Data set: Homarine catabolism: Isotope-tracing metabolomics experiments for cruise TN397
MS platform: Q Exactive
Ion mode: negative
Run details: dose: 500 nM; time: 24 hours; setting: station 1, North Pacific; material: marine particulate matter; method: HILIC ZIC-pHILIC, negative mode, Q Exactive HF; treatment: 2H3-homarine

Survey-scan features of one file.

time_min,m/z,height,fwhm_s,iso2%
5.08,80.9640,1.3e6,18,-
5.15,89.0232,2.1e6,75,-
5.15,61.0166,9.3e5,4,-
5.20,134.0462,8.0e5,33,-
5.31,105.0447,8.1e5,8,-
5.32,76.9868,4.4e5,8,-
5.40,135.9441,7.9e5,250,-
5.41,61.9871,4.1e6,29,-
5.41,121.0509,7.9e5,37,-
5.50,130.0400,7.6e5,15,-
5.52,91.0290,2.5e6,38,-
5.53,66.0085,4.8e5,18,-
5.76,76.9688,6.0e5,141,-
5.78,61.9871,3.9e6,87,-
5.84,121.0509,7.4e5,16,-
5.95,61.0174,6.1e5,10,-
6.01,81.0446,7.4e5,9,-
6.02,80.9640,9.8e5,28,-
6.07,61.0165,6.7e5,6,-
6.14,130.0400,6.1e5,18,-
6.16,82.0399,1.9e6,43,-
6.16,81.0446,9.1e5,37,-
6.16,136.0506,6.7e5,40,-
6.16,66.0085,6.3e5,13,-
6.16,122.0349,5.4e5,58,-
6.17,80.9640,8.5e5,10,-
6.29,139.0583,5.1e5,21,-
6.35,61.0174,4.8e5,12,-
6.41,95.9790,5.1e5,172,-
6.44,121.0509,9.0e5,25,-
6.49,80.9640,7.3e5,4,-
6.61,80.9640,8.3e5,18,-
6.69,135.9441,5.7e5,28,-
6.70,107.0352,5.8e6,4,-
6.70,109.0396,3.3e6,6,-
6.70,132.0557,2.2e6,7,6
6.70,121.0509,1.9e6,4,-
6.70,82.0399,1.9e6,5,-
6.70,145.0510,1.5e6,5,5
6.70,120.0556,1.5e6,6,-
6.70,133.0509,1.4e6,5,17
6.70,134.0349,1.3e6,4,-
6.70,118.0399,1.2e6,4,-
6.70,92.0242,1.2e6,16,-
6.70,131.0353,1.1e6,4,28
6.70,163.0617,1.0e6,5,-
6.70,148.0507,9.6e5,5,-
6.70,136.0506,9.5e5,6,-
6.70,147.0667,9.5e5,4,-
6.70,105.0447,9.3e5,8,-
6.70,124.0505,8.5e5,6,-
6.70,130.0400,7.7e5,9,-
6.70,123.0553,7.4e5,7,-
6.70,175.0618,7.1e5,4,-
6.70,135.0666,6.8e5,4,-
6.70,157.0511,6.7e5,6,-
6.70,159.0668,6.6e5,5,-
6.70,150.0664,6.5e5,5,-
6.70,171.0668,6.3e5,7,-
6.70,108.0556,5.8e5,4,-
6.70,138.0663,5.3e5,5,-
6.70,177.0775,4.9e5,4,-
6.70,90.0086,4.6e5,7,-
6.70,186.0778,4.4e5,7,-
6.70,172.0621,4.4e5,4,-
6.70,108.0192,4.1e5,6,-
6.98,91.0290,1.2e6,43,-
7.14,61.0167,5.5e5,8,-
7.27,61.9871,3.7e6,5,-
7.34,61.9871,4.0e6,5,-
7.39,128.0342,5.7e6,6,-
7.42,61.9871,4.0e6,7,-
7.44,124.9903,1.8e6,9,4
7.56,61.0165,4.4e5,20,-
7.57,61.9871,4.1e6,6,-
7.60,128.0342,5.2e6,17,-
7.67,162.0413,4.1e5,17,-
7.68,80.9640,8.0e5,20,-
7.71,91.0290,8.4e5,9,-
7.74,172.9572,5.3e5,18,-
7.76,75.0075,1.9e6,10,-
7.77,135.9441,5.0e5,93,-
7.86,80.9640,7.8e5,12,-
7.89,91.0290,1.2e6,6,-
8.03,156.0116,8.2e6,89,4
8.03,80.9640,1.4e6,41,-
8.06,61.0006,6.9e5,21,-
8.08,61.0166,9.5e5,7,-
8.12,61.0173,5.8e5,4,-
8.14,254.8820,7.9e5,21,-
8.14,252.8841,7.6e5,21,-
8.14,182.8243,4.7e5,18,-
8.15,62.9961,6.1e6,555,-
8.15,180.8414,4.2e5,22,-
8.18,61.9952,8.3e6,107,-
8.18,87.0440,4.8e5,81,-
8.18,178.8434,4.1e5,33,-
8.20,140.9183,4.2e6,26,-
8.22,91.0290,1.1e6,20,-
8.22,82.0399,8.2e5,79,-
8.23,78.9177,6.0e7,21,-
8.25,80.9156,7.3e7,20,-
8.25,142.9163,4.3e6,26,-
8.32,76.9868,6.0e5,7,-
8.36,61.0175,5.7e5,12,-
8.37,106.0399,1.6e7,4,-
8.37,107.0352,1.4e7,3,-
8.37,83.0239,8.1e6,4,-
8.37,109.0396,5.5e6,4,-
8.37,61.9871,4.2e6,12,-
8.37,121.0509,3.9e6,3,-
8.37,145.0511,3.6e6,3,-
8.37,132.0558,3.6e6,4,-
8.37,91.0290,3.4e6,4,-
8.37,131.0353,2.5e6,3,-
8.37,66.0085,2.4e6,4,-
8.37,134.0350,1.9e6,4,-
8.37,133.0510,1.9e6,4,-
8.37,120.0557,1.9e6,4,-
8.37,148.0508,1.8e6,4,-
8.37,118.0400,1.7e6,3,-
8.37,122.0349,1.5e6,5,-
8.37,163.0618,1.5e6,4,-
8.37,136.0507,1.4e6,4,-
8.37,92.0242,1.4e6,5,-
8.37,157.0512,1.3e6,4,-
8.37,68.0129,1.3e6,5,-
8.37,90.0086,1.3e6,4,-
8.37,124.0506,1.3e6,4,-
8.37,147.0668,1.3e6,3,-
8.37,175.0619,1.3e6,3,-
8.37,81.0446,1.2e6,4,-
8.37,123.0553,1.1e6,4,-
8.37,171.0670,1.1e6,4,-
8.37,135.0667,1.0e6,3,-
8.37,150.0664,1.0e6,4,-
8.37,95.0239,1.0e6,4,-
8.37,105.0447,1.0e6,4,-
8.37,130.0401,9.8e5,4,-
8.37,159.0668,9.2e5,4,-
8.37,97.0396,8.9e5,4,-
8.37,108.0192,8.7e5,4,-
8.37,138.0663,8.7e5,4,-
8.37,111.0553,8.4e5,4,-
8.37,108.0556,8.3e5,5,-
8.37,134.0714,7.7e5,5,-
8.37,110.0349,7.3e5,4,-
8.37,177.0775,6.5e5,4,-
8.37,93.0082,6.4e5,4,-
8.37,162.0665,6.3e5,4,-
8.37,149.0460,6.2e5,5,-
8.37,186.0779,5.7e5,4,-
8.37,119.0240,5.6e5,6,-
8.37,94.0035,5.3e5,5,-
8.37,172.0621,5.3e5,6,-
8.37,84.0192,5.3e5,7,-
8.37,98.0236,5.1e5,5,-
8.37,184.0622,5.0e5,7,-
8.37,173.0826,5.0e5,5,-
8.37,202.0730,4.9e5,5,-
8.37,189.0777,4.6e5,5,-
8.37,144.0558,4.5e5,5,-
8.37,146.0715,4.5e5,5,-
8.37,99.0188,4.5e5,7,-
8.37,125.0346,4.4e5,5,-
8.37,67.0289,4.3e5,4,-
8.40,166.0535,2.4e6,531,-
8.40,61.0166,1.1e6,13,-
8.47,96.9763,4.5e5,105,-
8.48,95.9790,5.9e5,122,-
8.50,61.9871,2.1e6,5,-
8.54,109.0396,1.3e6,8,-
8.56,91.0290,9.2e5,19,-
8.60,76.9688,7.2e5,116,-
8.62,109.0396,1.1e6,6,-
8.67,94.9794,1.1e7,323,-
8.68,61.9871,2.1e6,18,-
8.77,80.9640,7.1e5,12,-
8.83,91.0290,8.1e5,21,-
8.90,134.8936,5.0e5,11,-
8.99,150.0412,7.1e5,12,-
9.02,61.0174,4.1e5,7,-
9.05,80.9640,5.9e5,7,-
9.05,61.0165,5.2e5,7,-
9.07,134.8936,5.8e5,48,-
9.08,106.0399,6.4e6,16,-
9.08,61.9871,1.9e6,21,-
9.08,109.0396,1.1e6,37,-
9.08,132.0557,7.7e5,16,-
9.08,92.0242,7.0e5,16,-
9.08,145.0510,4.9e5,8,-
9.10,151.0252,4.6e5,14,-
9.18,208.9342,9.2e5,38,-
9.18,210.9313,4.4e5,33,-
9.19,92.9268,4.3e5,16,-
9.21,91.0290,6.5e5,10,-
9.27,80.9640,5.0e5,40,-
9.32,92.9269,5.9e5,19,-
9.41,91.0290,5.6e5,17,-
9.52,246.0572,6.3e5,90,-
